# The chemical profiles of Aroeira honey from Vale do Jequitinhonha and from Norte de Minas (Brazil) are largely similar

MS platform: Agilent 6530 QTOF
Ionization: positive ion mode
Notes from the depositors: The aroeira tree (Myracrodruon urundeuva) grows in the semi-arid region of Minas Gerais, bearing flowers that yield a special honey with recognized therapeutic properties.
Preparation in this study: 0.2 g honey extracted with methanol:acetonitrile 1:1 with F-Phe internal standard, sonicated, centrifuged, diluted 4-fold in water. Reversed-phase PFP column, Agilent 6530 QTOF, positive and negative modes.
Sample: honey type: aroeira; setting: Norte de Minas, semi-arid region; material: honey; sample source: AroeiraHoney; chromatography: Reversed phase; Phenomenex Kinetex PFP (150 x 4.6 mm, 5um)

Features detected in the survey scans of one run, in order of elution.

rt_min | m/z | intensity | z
5.94 | 141.959 | 1.3e3 | -
5.95 | 244.942 | 1.9e3 | -
5.95 | 142.087 | 1.4e3 | -
5.96 | 123.045 | 4.2e3 | -
5.96 | 119.050 | 1.8e3 | -
5.96 | 147.045 | 1.6e3 | -
5.96 | 317.119 | 1.3e3 | -
5.97 | 279.160 | 1.3e3 | -
5.97 | 124.043 | 1.2e3 | -
5.97 | 235.014 | 1.1e3 | -
5.98 | 120.081 | 1.9e3 | -
5.98 | 122.968 | 1.7e3 | -
5.98 | 329.176 | 1.4e3 | -
5.99 | 353.172 | 1.2e3 | -
5.99 | 193.928 | 1.1e3 | -
6.00 | 312.233 | 1.1e3 | -
6.01 | 241.031 | 1.6e3 | -
6.01 | 333.100 | 1.1e3 | -
6.02 | 184.134 | 1.4e3 | -
6.03 | 121.030 | 2.3e3 | -
6.03 | 353.302 | 1.3e3 | -
6.04 | 174.102 | 1.5e3 | -
6.05 | 322.129 | 4.4e3 | 1
6.05 | 248.092 | 3.0e3 | -
6.06 | 188.071 | 2.8e3 | -
6.06 | 248.095 | 1.8e3 | -
6.06 | 140.956 | 1.7e3 | -
6.06 | 161.060 | 1.5e3 | -
6.06 | 383.154 | 1.2e3 | -
6.06 | 144.980 | 1.2e3 | -
6.07 | 250.166 | 3.1e3 | -
6.07 | 311.140 | 1.4e3 | -
6.07 | 254.994 | 1.4e3 | -
6.08 | 114.950 | 1.2e3 | -
6.08 | 493.182 | 1.1e3 | -
6.09 | 130.087 | 1.4e3 | -
6.09 | 123.045 | 1.2e3 | -
6.10 | 511.191 | 2.7e3 | 1
6.10 | 114.066 | 1.7e3 | -
6.10 | 441.299 | 1.4e3 | -
6.10 | 381.097 | 1.3e3 | -
6.11 | 368.171 | 3.8e3 | 1
6.11 | 511.195 | 2.6e3 | 1
6.11 | 308.113 | 1.2e3 | -
6.11 | 135.071 | 1.1e3 | -
6.12 | 233.157 | 1.4e3 | -
6.12 | 146.061 | 1.4e3 | -
6.12 | 309.125 | 1.1e3 | -
6.13 | 111.045 | 1.1e3 | -
6.14 | 136.062 | 2.1e3 | -
6.15 | 175.119 | 1.5e3 | -
6.15 | 124.040 | 1.5e3 | -
6.16 | 289.126 | 2.4e3 | -
6.17 | 282.120 | 1.5e3 | -
6.17 | 204.056 | 1.4e3 | -
6.17 | 105.034 | 1.3e3 | -
6.18 | 121.029 | 2.5e3 | -
6.18 | 313.091 | 1.8e3 | -
6.18 | 126.949 | 1.2e3 | -
6.18 | 142.948 | 1.3e3 | -
6.19 | 311.075 | 2.5e3 | -
6.19 | 324.145 | 2.1e3 | -
6.20 | 194.118 | 3.0e3 | -
6.20 | 107.071 | 1.2e3 | -
6.20 | 186.148 | 1.1e3 | -
6.21 | 275.111 | 1.5e3 | -
6.21 | 124.964 | 1.4e3 | -
6.21 | 453.136 | 1.3e3 | -
6.21 | 216.980 | 1.2e3 | -
6.22 | 135.044 | 1.9e3 | -
6.22 | 173.072 | 1.6e3 | -
6.22 | 180.975 | 1.1e3 | -
6.23 | 317.118 | 1.3e3 | -
6.23 | 124.992 | 1.1e3 | -
6.23 | 126.967 | 1.4e3 | -
6.23 | 233.136 | 1.3e3 | -
6.23 | 404.156 | 1.2e3 | -
6.24 | 351.121 | 1.7e3 | -
6.24 | 150.090 | 1.3e3 | -
6.25 | 140.957 | 1.8e3 | -
6.25 | 246.111 | 1.3e3 | -
6.25 | 166.087 | 1.1e3 | -
6.26 | 264.124 | 2.7e3 | -
6.26 | 265.024 | 2.2e3 | -
6.26 | 246.114 | 2.0e3 | -
6.26 | 312.135 | 1.6e3 | -
6.26 | 329.172 | 1.3e3 | -
6.26 | 399.137 | 1.3e3 | -
6.26 | 274.109 | 1.3e3 | -
6.27 | 180.101 | 1.2e3 | -
6.28 | 350.122 | 3.5e3 | -
6.28 | 329.145 | 2.3e3 | -
6.28 | 324.146 | 2.1e3 | -
6.29 | 287.111 | 2.2e3 | -
6.29 | 162.130 | 1.4e3 | -
6.29 | 152.983 | 1.4e3 | -
6.29 | 241.033 | 1.3e3 | -
6.29 | 309.127 | 1.2e3 | -
6.30 | 141.004 | 2.0e3 | -
6.30 | 143.073 | 1.3e3 | -
6.30 | 241.029 | 1.1e3 | -
6.31 | 132.081 | 2.6e3 | -
6.31 | 323.125 | 1.5e3 | -
6.31 | 217.107 | 1.4e3 | -
6.32 | 178.122 | 1.3e3 | -
6.33 | 165.055 | 2.9e3 | -
6.33 | 207.150 | 1.9e3 | -
6.33 | 107.049 | 1.2e3 | -
6.34 | 123.045 | 2.0e3 | -
6.34 | 136.062 | 1.2e3 | -
6.35 | 253.155 | 1.9e3 | -
6.35 | 174.994 | 1.7e3 | -
6.35 | 268.117 | 1.5e3 | -
6.36 | 170.996 | 1.4e3 | -
6.37 | 409.196 | 1.8e3 | -
6.39 | 175.198 | 1.1e3 | -
6.40 | 316.995 | 1.7e3 | -
6.40 | 311.074 | 4.3e3 | -
6.40 | 207.032 | 1.5e3 | -
6.40 | 193.933 | 1.1e3 | -
6.41 | 418.172 | 4.3e3 | 1
6.42 | 456.125 | 1.2e3 | -
6.43 | 158.998 | 1.1e3 | -
6.45 | 445.797 | 2.0e3 | -
6.45 | 166.959 | 1.3e3 | -
6.46 | 265.023 | 1.9e3 | -
6.46 | 141.959 | 1.3e3 | -
6.46 | 114.091 | 1.3e3 | -
6.46 | 137.964 | 1.2e3 | -
6.46 | 114.129 | 1.1e3 | -
6.47 | 136.073 | 1.2e3 | -
6.48 | 121.030 | 1.8e3 | -
6.48 | 104.009 | 1.2e3 | -
6.49 | 193.930 | 1.4e3 | -
6.49 | 268.119 | 1.3e3 | -
6.49 | 170.996 | 1.2e3 | -
6.49 | 458.310 | 1.1e3 | -
6.50 | 296.075 | 1.5e3 | -
6.50 | 150.113 | 1.5e3 | -
6.50 | 174.991 | 1.4e3 | -
6.50 | 418.167 | 1.1e3 | -
6.51 | 652.244 | 2.0e3 | 1
6.51 | 128.951 | 1.7e3 | -
6.51 | 140.959 | 1.6e3 | -
6.52 | 140.955 | 1.5e3 | -
6.53 | 372.103 | 3.5e3 | -
6.53 | 218.081 | 1.6e3 | -
6.53 | 162.129 | 1.5e3 | -
6.53 | 109.943 | 1.2e3 | -
6.53 | 294.126 | 1.1e3 | -
6.53 | 220.097 | 1.1e3 | -
6.54 | 246.113 | 2.8e3 | -
6.54 | 178.123 | 2.0e3 | -
6.54 | 202.143 | 1.7e3 | -
6.54 | 513.173 | 1.3e3 | -
6.55 | 274.108 | 1.5e3 | -
6.55 | 150.093 | 1.2e3 | -
6.55 | 402.063 | 1.2e3 | -
6.56 | 244.099 | 1.2e3 | -
6.58 | 234.145 | 1.5e3 | -
6.58 | 276.054 | 1.5e3 | -
6.58 | 150.114 | 1.3e3 | -
6.58 | 122.968 | 1.2e3 | -
6.59 | 464.063 | 2.1e3 | -
6.60 | 109.029 | 3.4e3 | -
6.60 | 127.039 | 2.9e3 | -
6.60 | 501.158 | 1.5e3 | -
6.60 | 342.128 | 1.4e3 | -
6.61 | 162.091 | 2.5e3 | -
6.61 | 289.117 | 1.9e3 | -
6.61 | 144.082 | 1.4e3 | -
6.61 | 208.097 | 3.0e3 | -
6.61 | 196.133 | 1.3e3 | -
6.61 | 164.988 | 1.2e3 | -
6.61 | 484.216 | 1.1e3 | -
6.61 | 405.169 | 1.1e3 | -
6.62 | 331.100 | 4.4e3 | -
6.62 | 529.153 | 3.3e3 | 1
6.62 | 289.121 | 2.3e3 | -
6.62 | 268.118 | 1.6e3 | -
6.62 | 279.160 | 1.5e3 | -
6.62 | 368.098 | 1.3e3 | -
6.62 | 418.034 | 1.1e3 | -
6.62 | 133.084 | 1.1e3 | -
6.63 | 528.144 | 1.7e3 | -
6.63 | 693.218 | 1.6e3 | -
6.63 | 315.107 | 1.5e3 | -
6.63 | 250.041 | 1.2e3 | -
6.63 | 101.039 | 1.2e3 | -
6.64 | 210.050 | 4.5e3 | -
6.64 | 465.158 | 3.8e3 | -
6.64 | 148.076 | 3.3e3 | -
6.64 | 531.164 | 3.3e3 | -
6.64 | 188.069 | 3.0e3 | -
6.64 | 332.111 | 2.9e3 | -
6.64 | 255.984 | 2.6e3 | -
6.64 | 353.132 | 2.5e3 | -
6.64 | 382.060 | 1.7e3 | -
6.64 | 104.086 | 1.4e3 | -
6.64 | 515.184 | 1.4e3 | -
6.64 | 264.055 | 1.3e3 | -
6.64 | 317.983 | 1.2e3 | -
6.64 | 518.210 | 1.1e3 | -
6.64 | 373.106 | 1.1e3 | -
6.64 | 293.178 | 1.1e3 | -
6.65 | 302.010 | 3.8e3 | -
6.65 | 534.187 | 2.9e3 | 1
6.65 | 385.085 | 1.3e3 | -
6.65 | 236.111 | 1.3e3 | -
6.65 | 120.663 | 1.1e3 | -
6.66 | 287.110 | 2.9e3 | -
6.66 | 339.105 | 2.0e3 | -
6.66 | 391.097 | 1.8e3 | -
6.66 | 520.204 | 1.7e3 | -
6.66 | 470.164 | 1.5e3 | -
6.66 | 333.107 | 1.3e3 | -
6.67 | 102.047 | 4.4e3 | -
6.67 | 311.073 | 1.4e3 | -
6.67 | 473.128 | 1.1e3 | -
6.67 | 294.123 | 1.2e3 | -
6.68 | 430.158 | 1.7e3 | -
6.70 | 302.114 | 4.1e3 | -
6.70 | 268.121 | 1.2e3 | -
6.71 | 320.125 | 3.6e3 | -
6.71 | 273.094 | 1.8e3 | -
6.71 | 321.141 | 1.6e3 | -
6.71 | 311.076 | 1.5e3 | -
6.71 | 223.064 | 1.1e3 | -
6.71 | 233.133 | 1.1e3 | -
6.72 | 407.154 | 2.1e3 | 1
6.72 | 136.074 | 1.2e3 | -
6.72 | 142.948 | 1.1e3 | -
6.72 | 261.133 | 1.1e3 | -
6.72 | 135.042 | 1.1e3 | -
6.72 | 216.122 | 1.1e3 | -
6.74 | 258.065 | 1.1e3 | -
6.75 | 202.107 | 2.9e3 | -
6.75 | 189.067 | 2.9e3 | -
6.75 | 132.102 | 1.6e3 | -
6.75 | 309.121 | 1.4e3 | -
6.75 | 136.077 | 1.2e3 | -
6.76 | 184.097 | 3.2e3 | -
6.76 | 313.132 | 1.5e3 | -
6.77 | 206.118 | 1.5e3 | -
6.77 | 398.180 | 1.1e3 | -
6.77 | 116.932 | 1.2e3 | -
6.77 | 359.130 | 1.1e3 | -
6.78 | 204.157 | 1.4e3 | -
6.78 | 405.156 | 1.2e3 | -
6.78 | 129.103 | 1.1e3 | -
6.80 | 138.091 | 3.8e3 | -
6.80 | 446.202 | 2.6e3 | 1
6.81 | 122.968 | 1.3e3 | -
6.81 | 313.127 | 1.2e3 | -
6.81 | 233.137 | 1.1e3 | -
6.83 | 166.958 | 1.3e3 | -
6.83 | 162.130 | 1.7e3 | -
6.83 | 105.034 | 1.2e3 | -
6.83 | 116.930 | 1.1e3 | -
6.84 | 304.125 | 1.3e3 | -
6.84 | 241.029 | 1.2e3 | -
6.84 | 353.303 | 1.1e3 | -
6.85 | 110.072 | 3.2e3 | -
6.85 | 125.024 | 2.3e3 | -
6.85 | 114.066 | 1.4e3 | -
6.85 | 175.918 | 1.4e3 | -
6.85 | 274.117 | 1.3e3 | -
6.85 | 141.959 | 1.2e3 | -
6.85 | 230.130 | 1.2e3 | -
6.86 | 125.023 | 2.2e3 | -
6.86 | 180.977 | 1.2e3 | -
6.86 | 309.125 | 1.1e3 | -
6.87 | 191.117 | 1.5e3 | -
6.88 | 417.237 | 1.6e3 | -
6.88 | 167.034 | 1.1e3 | -
6.89 | 132.045 | 2.9e3 | -
6.89 | 417.233 | 1.4e3 | -
6.89 | 333.102 | 1.2e3 | -
6.89 | 223.064 | 1.1e3 | -
6.90 | 389.132 | 2.1e3 | -
6.90 | 298.129 | 1.8e3 | -
6.90 | 193.930 | 1.2e3 | -
6.91 | 284.150 | 3.8e3 | 1
6.91 | 205.096 | 2.4e3 | -
6.91 | 188.072 | 2.2e3 | -
6.91 | 230.082 | 1.9e3 | -
6.91 | 247.107 | 1.5e3 | -
6.91 | 315.106 | 1.4e3 | -
6.91 | 227.125 | 1.1e3 | -
6.92 | 136.076 | 4.2e3 | -
6.92 | 146.060 | 3.2e3 | -
6.92 | 118.065 | 1.5e3 | -
6.92 | 192.068 | 1.5e3 | -
6.92 | 111.044 | 1.2e3 | -
6.93 | 231.085 | 1.3e3 | -
6.93 | 122.054 | 1.1e3 | -
6.94 | 160.076 | 3.0e3 | -
6.94 | 174.991 | 1.5e3 | -
6.94 | 193.931 | 1.4e3 | -
6.94 | 303.144 | 1.2e3 | -
6.94 | 158.060 | 2.8e3 | -
6.94 | 265.023 | 1.6e3 | -
6.94 | 207.032 | 1.2e3 | -
6.96 | 202.144 | 2.3e3 | -
6.96 | 219.048 | 1.7e3 | -
6.96 | 121.083 | 1.1e3 | -
6.97 | 543.183 | 2.0e3 | -
6.98 | 204.102 | 1.9e3 | -
6.98 | 102.944 | 1.1e3 | -
6.99 | 245.099 | 4.3e3 | -
6.99 | 250.107 | 1.9e3 | -
7.00 | 121.029 | 2.1e3 | -
7.01 | 331.100 | 1.6e3 | -
7.01 | 132.102 | 1.5e3 | -
7.02 | 141.002 | 2.0e3 | -
7.02 | 135.045 | 1.3e3 | -
7.03 | 221.092 | 2.9e3 | -
7.03 | 216.123 | 1.3e3 | -
7.03 | 166.960 | 1.3e3 | -
7.04 | 122.968 | 1.5e3 | -
7.04 | 116.070 | 1.4e3 | -
7.04 | 142.948 | 1.2e3 | -
7.04 | 114.064 | 1.5e3 | -
7.04 | 127.072 | 1.4e3 | -
7.05 | 391.284 | 1.6e3 | -
7.05 | 289.126 | 1.3e3 | -
7.05 | 227.125 | 1.1e3 | -
7.06 | 116.931 | 1.4e3 | -
7.06 | 196.096 | 1.2e3 | -
7.07 | 260.091 | 1.4e3 | -
7.09 | 144.981 | 1.4e3 | -
7.09 | 383.148 | 1.2e3 | -
7.10 | 521.221 | 1.7e3 | -
7.10 | 150.112 | 1.6e3 | -
7.10 | 303.148 | 1.3e3 | -
7.10 | 301.190 | 1.2e3 | -
7.10 | 316.996 | 1.2e3 | -
7.10 | 317.110 | 1.2e3 | -
7.10 | 231.084 | 1.1e3 | -
7.12 | 132.081 | 3.0e3 | -
7.13 | 309.124 | 1.2e3 | -
7.13 | 245.081 | 1.2e3 | -
7.13 | 213.121 | 1.1e3 | -
7.14 | 122.970 | 1.3e3 | -
7.14 | 351.079 | 1.1e3 | -
7.15 | 134.893 | 1.6e3 | -
7.15 | 312.236 | 1.1e3 | -
7.15 | 316.993 | 1.4e3 | -
7.15 | 176.071 | 1.2e3 | -
7.15 | 111.044 | 1.1e3 | -
7.16 | 512.373 | 1.4e3 | -
7.17 | 152.981 | 1.6e3 | -
7.17 | 308.114 | 1.4e3 | -
7.17 | 513.377 | 1.1e3 | -
7.18 | 331.131 | 2.3e3 | -
7.18 | 349.141 | 1.8e3 | -
7.18 | 276.123 | 1.7e3 | -
7.19 | 133.928 | 1.6e3 | -
7.19 | 192.104 | 1.1e3 | -
7.20 | 273.094 | 2.7e3 | -
7.20 | 446.202 | 2.4e3 | -
7.20 | 219.048 | 1.6e3 | -
7.20 | 173.108 | 1.5e3 | -
7.20 | 140.955 | 1.3e3 | -
7.20 | 268.118 | 1.2e3 | -
7.20 | 154.975 | 1.1e3 | -
7.21 | 261.131 | 1.1e3 | -
7.21 | 339.105 | 1.1e3 | -
7.21 | 123.099 | 1.6e3 | -
7.21 | 132.101 | 1.5e3 | -
7.21 | 134.097 | 1.1e3 | -
7.22 | 273.097 | 2.3e3 | -
7.22 | 393.297 | 1.8e3 | -
7.22 | 279.160 | 1.3e3 | -
7.23 | 121.029 | 2.2e3 | -
7.26 | 309.060 | 1.4e3 | -
7.26 | 193.929 | 1.2e3 | -
7.27 | 123.117 | 1.6e3 | -
7.28 | 192.103 | 1.8e3 | -
7.28 | 204.157 | 1.3e3 | -
7.29 | 180.088 | 1.9e3 | -
7.29 | 133.052 | 1.2e3 | -
7.29 | 248.129 | 1.2e3 | -
7.30 | 149.058 | 2.2e3 | -
7.30 | 100.933 | 1.7e3 | -
7.30 | 108.081 | 1.5e3 | -
7.30 | 166.087 | 1.4e3 | -
7.31 | 126.092 | 3.5e3 | 1
7.31 | 417.166 | 1.4e3 | 1
7.31 | 175.920 | 1.3e3 | -
7.31 | 182.083 | 1.2e3 | -
7.31 | 432.187 | 2.7e3 | -
7.31 | 395.182 | 1.9e3 | -
7.32 | 202.144 | 4.5e3 | 1
7.32 | 204.159 | 1.1e3 | -
7.33 | 209.136 | 2.3e3 | -
7.33 | 160.076 | 2.0e3 | -
7.33 | 137.063 | 1.3e3 | -
7.33 | 114.093 | 1.1e3 | -
7.33 | 114.948 | 1.1e3 | -
